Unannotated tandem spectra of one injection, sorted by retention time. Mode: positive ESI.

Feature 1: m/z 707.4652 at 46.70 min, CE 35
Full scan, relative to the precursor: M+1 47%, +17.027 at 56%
peak_list = [
    (521.5212,4),
    (595.5434,100),
    (609.5817,5),
    (613.5229,13),
    (689.2244,7)
]

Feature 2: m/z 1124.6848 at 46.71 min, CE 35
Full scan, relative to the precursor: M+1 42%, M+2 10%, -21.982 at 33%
peak_list = [
    (995.6360,8),
    (1038.6035,5),
    (1065.7330,50),
    (1066.6421,100),
    (1105.7738,10),
    (1106.6326,24)
]

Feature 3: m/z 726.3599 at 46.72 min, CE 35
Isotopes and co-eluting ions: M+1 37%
peak_list = [
    (274.2801,4),
    (334.2774,4),
    (430.4370,5),
    (467.7031,15),
    (515.2334,5),
    (549.1396,7),
    (583.3499,5),
    (585.6722,11),
    (596.7327,24),
    (597.7906,9),
    (609.1505,20),
    (610.1460,8),
    (611.2309,7),
    (613.3083,100),
    (614.3300,11),
    (627.4031,69),
    (628.3535,38),
    (641.4862,15),
    (694.4523,7),
    (705.3716,6),
    (707.8872,51),
    (709.5977,5)
]

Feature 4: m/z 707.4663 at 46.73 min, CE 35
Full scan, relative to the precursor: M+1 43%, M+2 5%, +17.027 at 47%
peak_list = [
    (595.5700,100),
    (609.4581,6),
    (613.5054,8),
    (689.3889,4)
]

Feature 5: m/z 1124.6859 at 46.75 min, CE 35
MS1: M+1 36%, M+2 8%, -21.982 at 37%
peak_list = [
    (994.5623,4),
    (995.5314,6),
    (1065.6838,69),
    (1066.6212,100),
    (1096.7677,4),
    (1105.7115,16),
    (1106.6548,24)
]

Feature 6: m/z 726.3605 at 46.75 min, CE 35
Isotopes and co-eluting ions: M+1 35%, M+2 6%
peak_list = [
    (327.2490,8),
    (371.4151,17),
    (419.0217,9),
    (425.3971,11),
    (449.9758,9),
    (488.7348,11),
    (584.3384,11),
    (589.4520,9),
    (596.2205,30),
    (597.6247,9),
    (606.6946,8),
    (609.7325,15),
    (613.4257,100),
    (614.6254,47),
    (626.9402,31),
    (627.5688,52),
    (630.3044,11),
    (637.5650,9),
    (655.6802,9),
    (693.3878,12),
    (707.4727,28),
    (708.2375,17)
]

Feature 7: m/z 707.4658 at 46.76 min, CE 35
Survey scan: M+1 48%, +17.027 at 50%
peak_list = [
    (521.6043,7),
    (595.5163,100),
    (613.5793,8)
]

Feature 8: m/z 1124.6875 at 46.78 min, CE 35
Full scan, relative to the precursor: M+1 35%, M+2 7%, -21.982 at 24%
peak_list = [
    (994.5673,6),
    (995.5573,6),
    (1065.6118,87),
    (1066.5927,100),
    (1105.6876,19),
    (1106.6614,24)
]

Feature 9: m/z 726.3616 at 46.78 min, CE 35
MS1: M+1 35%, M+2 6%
peak_list = [
    (239.2331,8),
    (244.1556,5),
    (313.7458,5),
    (315.2569,9),
    (352.3762,5),
    (469.8835,8),
    (486.0329,4),
    (501.8142,6),
    (526.4400,5),
    (578.7289,11),
    (595.4332,5),
    (596.4682,22),
    (597.5457,5),
    (609.6096,7),
    (613.4378,100),
    (614.5074,21),
    (627.4946,52),
    (628.7110,11),
    (655.4566,10),
    (707.3871,57),
    (708.6707,14),
    (709.7138,11)
]

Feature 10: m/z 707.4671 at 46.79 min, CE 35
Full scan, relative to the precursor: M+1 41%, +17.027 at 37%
peak_list = [
    (577.6026,4),
    (595.4752,100),
    (613.5290,9),
    (689.4222,4)
]

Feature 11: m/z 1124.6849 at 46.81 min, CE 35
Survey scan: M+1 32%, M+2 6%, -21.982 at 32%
peak_list = [
    (995.5778,6),
    (1038.7308,4),
    (1065.6079,50),
    (1066.6251,100),
    (1105.6265,11),
    (1106.6721,23)
]

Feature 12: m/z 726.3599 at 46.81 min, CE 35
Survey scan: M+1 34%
peak_list = [
    (249.2481,6),
    (273.9223,6),
    (277.3161,6),
    (315.2335,7),
    (476.2107,6),
    (514.2216,11),
    (540.3519,6),
    (596.3367,15),
    (605.3599,11),
    (609.4962,10),
    (613.3406,100),
    (614.5071,38),
    (622.4316,7),
    (625.3331,7),
    (626.9508,8),
    (627.8514,39),
    (628.6729,24),
    (631.6782,7),
    (639.6126,9),
    (690.3963,7),
    (707.3979,26),
    (708.1993,27)
]

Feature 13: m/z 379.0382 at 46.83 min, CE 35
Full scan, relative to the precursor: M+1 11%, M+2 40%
peak_list = [
    (309.9989,30),
    (310.9976,100)
]

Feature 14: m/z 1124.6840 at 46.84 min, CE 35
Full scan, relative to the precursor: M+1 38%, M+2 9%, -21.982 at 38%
peak_list = [
    (994.5546,7),
    (995.6182,6),
    (1065.6384,100),
    (1066.6335,95),
    (1105.6178,22),
    (1106.6178,25)
]

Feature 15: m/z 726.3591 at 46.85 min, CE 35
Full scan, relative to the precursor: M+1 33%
peak_list = [
    (259.2116,4),
    (313.3802,7),
    (371.1611,7),
    (491.5955,5),
    (557.1312,8),
    (596.3603,46),
    (597.6357,6),
    (609.4142,16),
    (612.2123,5),
    (613.4964,100),
    (614.4892,32),
    (622.7776,6),
    (623.8901,4),
    (627.4850,52),
    (628.2544,23),
    (631.8694,4),
    (632.4870,7),
    (654.3328,6),
    (689.2636,15),
    (707.3635,55),
    (709.2028,10)
]

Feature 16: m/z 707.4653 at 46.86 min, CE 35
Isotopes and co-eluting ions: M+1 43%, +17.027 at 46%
peak_list = [
    (577.5172,4),
    (595.5206,100),
    (613.4980,7),
    (689.6558,4)
]

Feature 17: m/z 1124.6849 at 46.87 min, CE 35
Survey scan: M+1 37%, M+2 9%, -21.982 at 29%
peak_list = [
    (995.5853,8),
    (1038.7074,4),
    (1065.7729,40),
    (1066.6487,100),
    (1096.5778,5),
    (1105.6544,7),
    (1106.6182,27)
]

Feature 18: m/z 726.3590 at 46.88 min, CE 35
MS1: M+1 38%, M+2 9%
peak_list = [
    (410.4781,4),
    (463.4963,7),
    (470.5044,6),
    (497.6536,5),
    (529.3884,7),
    (555.0150,7),
    (563.4074,7),
    (585.5217,6),
    (596.6909,6),
    (597.4862,6),
    (613.3648,100),
    (614.3581,8),
    (623.5923,6),
    (627.4284,22),
    (628.3376,32),
    (631.7112,8),
    (632.4194,5),
    (665.3785,11),
    (667.0528,4),
    (669.2145,6),
    (707.5558,35),
    (708.6324,14)
]

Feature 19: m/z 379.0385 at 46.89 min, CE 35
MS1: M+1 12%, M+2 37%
peak_list = [
    (310.0152,31),
    (310.9958,100)
]

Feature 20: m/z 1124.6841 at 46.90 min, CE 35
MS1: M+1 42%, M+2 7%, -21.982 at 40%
peak_list = [
    (994.5820,7),
    (995.6016,7),
    (1065.6682,100),
    (1066.6224,96),
    (1105.6899,23),
    (1106.6522,25)
]

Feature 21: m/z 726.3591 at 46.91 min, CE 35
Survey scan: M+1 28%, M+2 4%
peak_list = [
    (300.9700,8),
    (315.1425,6),
    (330.1649,14),
    (436.9536,7),
    (466.2441,5),
    (474.2738,6),
    (514.2335,12),
    (526.4479,7),
    (529.3468,7),
    (585.3602,7),
    (596.3329,23),
    (597.1316,7),
    (609.1588,13),
    (613.4022,100),
    (614.4350,46),
    (627.4444,33),
    (628.3329,39),
    (637.4316,6),
    (683.3179,16),
    (707.3978,11),
    (708.3994,28),
    (712.2624,7)
]

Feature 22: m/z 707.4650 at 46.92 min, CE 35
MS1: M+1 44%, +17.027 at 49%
peak_list = [
    (595.4246,100),
    (609.4568,4),
    (613.3956,10)
]

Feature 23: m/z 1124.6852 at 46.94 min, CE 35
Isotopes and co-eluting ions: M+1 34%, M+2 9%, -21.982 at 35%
peak_list = [
    (994.5830,7),
    (995.6038,7),
    (1065.7053,100),
    (1066.6160,94),
    (1105.6145,21),
    (1106.5984,24)
]

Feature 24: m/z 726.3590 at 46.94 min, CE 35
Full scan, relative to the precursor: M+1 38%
peak_list = [
    (289.2984,13),
    (315.0560,5),
    (451.4789,7),
    (469.1474,15),
    (501.5197,13),
    (596.5900,16),
    (609.2990,15),
    (613.4063,100),
    (614.4476,7),
    (620.3430,14),
    (627.4049,91),
    (628.5353,28),
    (631.6050,8),
    (632.4551,7),
    (646.5873,6),
    (654.4971,12),
    (655.2354,8),
    (685.4391,6),
    (693.5562,12),
    (695.2734,6),
    (707.3503,38),
    (708.2200,44)
]

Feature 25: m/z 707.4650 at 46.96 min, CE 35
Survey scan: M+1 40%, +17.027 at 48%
peak_list = [
    (521.5156,5),
    (539.6118,6),
    (595.4349,100),
    (613.5179,7),
    (689.3149,7)
]

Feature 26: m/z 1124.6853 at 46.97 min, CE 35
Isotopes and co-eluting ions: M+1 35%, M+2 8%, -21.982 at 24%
peak_list = [
    (995.6124,8),
    (1065.6719,53),
    (1066.6287,100),
    (1105.6857,10),
    (1106.6896,25)
]

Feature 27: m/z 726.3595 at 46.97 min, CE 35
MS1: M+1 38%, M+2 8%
peak_list = [
    (299.1172,7),
    (348.9924,6),
    (353.4073,9),
    (371.1803,19),
    (425.4711,7),
    (455.2595,8),
    (460.9067,6),
    (529.1811,19),
    (596.5045,23),
    (597.9441,7),
    (608.6664,9),
    (609.3257,7),
    (613.4293,100),
    (614.5361,23),
    (627.4907,90),
    (628.5763,26),
    (658.5723,12),
    (664.2524,9),
    (689.1869,12),
    (694.4319,7),
    (707.4044,25),
    (708.3746,40)
]

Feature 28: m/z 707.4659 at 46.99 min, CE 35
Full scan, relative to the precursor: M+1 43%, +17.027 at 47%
peak_list = [
    (577.5233,7),
    (595.4516,100),
    (609.3912,5),
    (613.5576,7),
    (689.3782,4)
]

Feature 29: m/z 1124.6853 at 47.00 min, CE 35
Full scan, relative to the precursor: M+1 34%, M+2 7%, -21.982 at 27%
peak_list = [
    (994.6047,4),
    (995.7288,5),
    (1065.6509,55),
    (1066.6174,100),
    (1105.7021,14),
    (1106.6230,22)
]

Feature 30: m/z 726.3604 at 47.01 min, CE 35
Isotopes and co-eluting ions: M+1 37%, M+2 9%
peak_list = [
    (333.3244,5),
    (365.2551,6),
    (401.2123,9),
    (410.2716,8),
    (446.0161,10),
    (460.2922,5),
    (558.4558,5),
    (596.4053,32),
    (597.3437,7),
    (612.8500,12),
    (613.5563,100),
    (614.3981,20),
    (627.2676,68),
    (627.9931,11),
    (628.7188,21),
    (645.4015,7),
    (646.6385,10),
    (707.3988,38),
    (708.4205,17),
    (710.5031,7)
]

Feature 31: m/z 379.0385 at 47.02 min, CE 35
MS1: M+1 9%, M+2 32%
peak_list = [
    (309.9675,31),
    (310.9819,100)
]

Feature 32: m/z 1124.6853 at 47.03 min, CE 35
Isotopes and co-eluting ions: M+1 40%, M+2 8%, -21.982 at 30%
peak_list = [
    (994.5242,4),
    (995.5847,8),
    (1065.6562,59),
    (1066.6182,100),
    (1105.8014,17),
    (1106.6885,22)
]

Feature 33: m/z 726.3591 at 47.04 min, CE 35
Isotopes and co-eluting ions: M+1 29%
peak_list = [
    (273.2669,13),
    (287.2834,6),
    (363.2774,7),
    (412.8708,6),
    (469.1862,6),
    (473.7809,14),
    (544.8483,16),
    (579.3817,5),
    (596.3244,9),
    (597.4846,9),
    (609.3546,18),
    (613.2900,100),
    (614.5833,39),
    (627.3409,46),
    (628.3813,17),
    (629.4200,9),
    (631.4576,10),
    (634.4584,8),
    (680.1655,14),
    (695.6695,6),
    (707.4233,31),
    (708.2761,30)
]

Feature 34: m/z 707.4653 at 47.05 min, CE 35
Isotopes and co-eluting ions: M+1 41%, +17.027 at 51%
peak_list = [
    (595.4597,100),
    (609.3514,4),
    (613.5207,4)
]

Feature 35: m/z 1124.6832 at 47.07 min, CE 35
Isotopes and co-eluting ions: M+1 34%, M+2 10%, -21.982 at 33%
peak_list = [
    (994.5815,7),
    (995.5953,8),
    (1065.6990,100),
    (1066.6467,98),
    (1105.6774,22),
    (1106.6567,25)
]

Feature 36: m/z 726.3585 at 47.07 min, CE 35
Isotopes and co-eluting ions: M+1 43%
peak_list = [
    (257.1481,5),
    (262.3132,8),
    (317.2252,5),
    (371.3078,10),
    (429.1719,5),
    (446.1093,13),
    (469.2170,11),
    (470.2242,9),
    (481.5701,16),
    (555.4946,4),
    (596.4302,14),
    (597.5886,10),
    (613.3653,100),
    (614.5574,72),
    (627.4698,39),
    (628.5757,72),
    (631.5143,5),
    (636.4650,10),
    (640.4879,10),
    (654.3781,5),
    (666.3365,11),
    (708.2477,47)
]

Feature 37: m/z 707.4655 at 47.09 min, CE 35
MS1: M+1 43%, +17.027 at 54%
peak_list = [
    (521.3524,4),
    (595.4600,100),
    (609.5068,4),
    (613.5330,10)
]

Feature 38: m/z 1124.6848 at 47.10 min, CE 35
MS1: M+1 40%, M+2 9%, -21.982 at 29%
peak_list = [
    (994.5510,7),
    (995.5779,7),
    (1065.6316,93),
    (1066.6213,100),
    (1105.6963,23),
    (1106.6218,26)
]

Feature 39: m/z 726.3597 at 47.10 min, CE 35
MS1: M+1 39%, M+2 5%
peak_list = [
    (339.3267,7),
    (348.0979,8),
    (353.2613,10),
    (369.2091,8),
    (443.3116,7),
    (470.2164,11),
    (596.1689,39),
    (596.7705,7),
    (597.4817,19),
    (609.1849,10),
    (612.1581,9),
    (613.5157,100),
    (614.5297,8),
    (622.3283,6),
    (624.4775,16),
    (627.4363,60),
    (628.1612,18),
    (640.2879,12),
    (641.7604,6),
    (707.4550,44),
    (708.3978,60),
    (716.7382,6)
]

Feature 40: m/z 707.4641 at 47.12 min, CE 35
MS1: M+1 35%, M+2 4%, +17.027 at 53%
peak_list = [
    (595.4255,100),
    (613.6157,6),
    (689.4332,6)
]

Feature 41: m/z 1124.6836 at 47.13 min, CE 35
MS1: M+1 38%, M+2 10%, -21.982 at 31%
peak_list = [
    (994.6060,4),
    (995.6125,6),
    (1065.6296,57),
    (1066.6100,100),
    (1105.5852,12),
    (1106.6069,24)
]

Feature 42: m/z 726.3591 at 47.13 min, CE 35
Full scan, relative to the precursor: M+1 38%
peak_list = [
    (250.9667,11),
    (281.3255,7),
    (331.2700,14),
    (485.5825,19),
    (486.5425,6),
    (510.8353,8),
    (585.2214,15),
    (595.2953,13),
    (596.5245,14),
    (597.7127,11),
    (609.4332,18),
    (613.5607,100),
    (614.7436,14),
    (627.5353,90),
    (628.4908,27),
    (630.7093,7),
    (632.0524,6),
    (664.1933,7),
    (680.3265,14),
    (707.4955,27),
    (708.3447,43),
    (711.3063,7)
]

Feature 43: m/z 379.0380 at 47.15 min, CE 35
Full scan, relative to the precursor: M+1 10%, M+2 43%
peak_list = [
    (310.0191,38),
    (310.9572,100)
]

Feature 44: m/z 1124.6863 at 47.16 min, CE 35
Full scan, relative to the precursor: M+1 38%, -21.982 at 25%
peak_list = [
    (994.5918,8),
    (995.6350,6),
    (1065.6083,83),
    (1066.6150,100),
    (1105.6199,20),
    (1106.5984,26)
]

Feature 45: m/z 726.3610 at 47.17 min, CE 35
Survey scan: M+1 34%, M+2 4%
peak_list = [
    (237.0039,6),
    (287.3284,8),
    (333.2690,7),
    (371.4435,17),
    (372.1578,11),
    (454.1957,5),
    (459.4966,6),
    (460.4080,7),
    (479.4892,8),
    (510.3702,12),
    (517.3624,4),
    (609.1053,24),
    (613.2961,100),
    (614.1132,6),
    (614.7142,7),
    (627.4603,44),
    (628.6439,27),
    (655.4346,5),
    (658.1642,4),
    (705.4175,5),
    (707.7089,48),
    (708.5131,21)
]

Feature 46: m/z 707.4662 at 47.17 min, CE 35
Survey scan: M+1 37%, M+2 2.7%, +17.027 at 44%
peak_list = [
    (595.4473,100),
    (613.6257,6)
]

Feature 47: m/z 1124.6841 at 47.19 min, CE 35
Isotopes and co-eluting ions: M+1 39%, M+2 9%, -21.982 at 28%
peak_list = [
    (994.5625,5),
    (995.6233,6),
    (1065.6449,49),
    (1066.6097,100),
    (1105.6691,11),
    (1106.6904,25)
]

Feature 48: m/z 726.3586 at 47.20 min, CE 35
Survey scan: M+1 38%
peak_list = [
    (287.1811,5),
    (329.2068,12),
    (371.0721,10),
    (373.0984,6),
    (404.4006,19),
    (487.3462,9),
    (497.3394,7),
    (500.4164,10),
    (509.8156,7),
    (557.0359,4),
    (584.8278,16),
    (596.3660,5),
    (610.3895,11),
    (613.2790,84),
    (614.4532,20),
    (627.4564,100),
    (628.5090,38),
    (635.2217,12),
    (641.5621,6),
    (655.1491,19),
    (707.3416,36),
    (708.3122,6)
]

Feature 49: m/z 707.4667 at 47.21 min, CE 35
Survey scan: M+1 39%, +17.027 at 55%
peak_list = [
    (595.4160,100),
    (613.4576,13)
]

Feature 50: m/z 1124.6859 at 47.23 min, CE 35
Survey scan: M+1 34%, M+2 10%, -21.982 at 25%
peak_list = [
    (994.5670,6),
    (995.5789,6),
    (1038.6057,4),
    (1065.6505,73),
    (1066.5981,100),
    (1105.7147,19),
    (1106.6589,22)
]

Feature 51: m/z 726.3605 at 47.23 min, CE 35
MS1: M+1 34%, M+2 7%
peak_list = [
    (315.3071,36),
    (341.3409,16),
    (354.9913,13),
    (369.4251,15),
    (371.3746,14),
    (415.3647,11),
    (418.9677,12),
    (513.4233,13),
    (527.4202,14),
    (596.3519,13),
    (602.4438,13),
    (603.4114,13),
    (609.3679,30),
    (613.3849,100),
    (614.5198,27),
    (627.5779,64),
    (628.5441,17),
    (631.6152,26),
    (637.5168,12),
    (641.3923,30),
    (707.5375,56),
    (708.3456,34)
]

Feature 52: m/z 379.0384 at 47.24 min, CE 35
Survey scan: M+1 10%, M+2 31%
peak_list = [
    (309.9479,30),
    (310.9605,100)
]

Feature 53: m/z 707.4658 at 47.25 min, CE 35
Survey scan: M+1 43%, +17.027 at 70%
peak_list = [
    (521.4200,5),
    (595.4588,100),
    (613.4901,7)
]

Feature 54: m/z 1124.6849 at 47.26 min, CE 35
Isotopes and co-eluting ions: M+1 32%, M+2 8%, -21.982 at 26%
peak_list = [
    (994.5673,6),
    (995.5779,8),
    (1038.6407,4),
    (1065.6362,80),
    (1066.6309,100),
    (1105.6810,20),
    (1106.6383,25)
]

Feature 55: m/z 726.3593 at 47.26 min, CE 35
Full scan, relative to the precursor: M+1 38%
peak_list = [
    (273.1438,6),
    (295.3051,10),
    (349.2029,5),
    (379.0209,6),
    (443.3158,6),
    (479.3314,7),
    (504.8134,12),
    (513.5538,10),
    (521.0320,5),
    (585.1761,9),
    (595.4626,17),
    (596.7308,23),
    (609.8765,6),
    (613.2426,100),
    (614.5901,43),
    (625.5222,5),
    (627.4553,45),
    (628.5090,14),
    (655.5218,12),
    (683.6988,5),
    (707.5286,53),
    (708.5414,37)
]

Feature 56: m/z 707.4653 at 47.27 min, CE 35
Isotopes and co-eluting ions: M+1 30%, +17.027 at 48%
peak_list = [
    (577.4249,5),
    (595.4595,100),
    (613.5910,9),
    (689.4658,5)
]

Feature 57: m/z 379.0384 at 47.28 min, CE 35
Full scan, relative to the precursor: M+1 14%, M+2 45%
peak_list = [
    (309.9887,31),
    (310.9639,100)
]

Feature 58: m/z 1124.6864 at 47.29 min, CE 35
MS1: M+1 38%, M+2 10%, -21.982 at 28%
peak_list = [
    (994.5334,7),
    (995.6021,7),
    (1038.6609,4),
    (1065.6123,93),
    (1066.5839,100),
    (1095.6909,4),
    (1105.6646,19),
    (1106.6548,25)
]

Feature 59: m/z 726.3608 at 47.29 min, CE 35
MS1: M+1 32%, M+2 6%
peak_list = [
    (315.2325,11),
    (351.3683,7),
    (450.1378,8),
    (577.4276,12),
    (595.1110,26),
    (596.3942,22),
    (597.6182,9),
    (609.3928,13),
    (611.4277,10),
    (613.3951,100),
    (614.2376,38),
    (627.4722,73),
    (628.5782,18),
    (631.6819,10),
    (641.3926,15),
    (664.4337,8),
    (667.2801,7),
    (681.1628,12),
    (687.7676,12),
    (707.4267,45),
    (708.3522,72),
    (709.3975,39)
]

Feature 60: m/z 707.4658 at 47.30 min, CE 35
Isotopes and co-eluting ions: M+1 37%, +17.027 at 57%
peak_list = [
    (595.4312,100),
    (609.3782,4),
    (613.4785,7)
]

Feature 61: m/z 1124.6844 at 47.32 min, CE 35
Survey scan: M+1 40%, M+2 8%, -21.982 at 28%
peak_list = [
    (994.6333,8),
    (995.6567,5),
    (1065.6532,87),
    (1066.6631,100),
    (1105.6562,18),
    (1106.6033,25)
]

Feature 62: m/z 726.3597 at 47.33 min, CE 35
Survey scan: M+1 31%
peak_list = [
    (305.3309,15),
    (351.3143,5),
    (371.0155,9),
    (373.2243,5),
    (435.2132,5),
    (463.9754,10),
    (479.6736,8),
    (499.4260,6),
    (501.3726,9),
    (596.5021,15),
    (597.2773,6),
    (613.3488,100),
    (614.5508,36),
    (627.5328,49),
    (628.5270,8),
    (631.8857,7),
    (645.5679,10),
    (655.5161,8),
    (689.5234,9),
    (694.4374,7),
    (707.2386,68),
    (708.3015,12)
]

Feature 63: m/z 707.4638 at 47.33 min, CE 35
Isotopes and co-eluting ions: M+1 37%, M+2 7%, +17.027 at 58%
peak_list = [
    (521.5262,5),
    (595.4059,100),
    (609.4554,6),
    (613.6511,11)
]

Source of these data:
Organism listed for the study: Brassica oleracea var. capitata
Instrument: LTQ-FT (Thermo Fisher Scientific)
Sample: cultivar: Kanroku; organism: Brassica oleracea var. capitata; tissue: leaf
Dataset: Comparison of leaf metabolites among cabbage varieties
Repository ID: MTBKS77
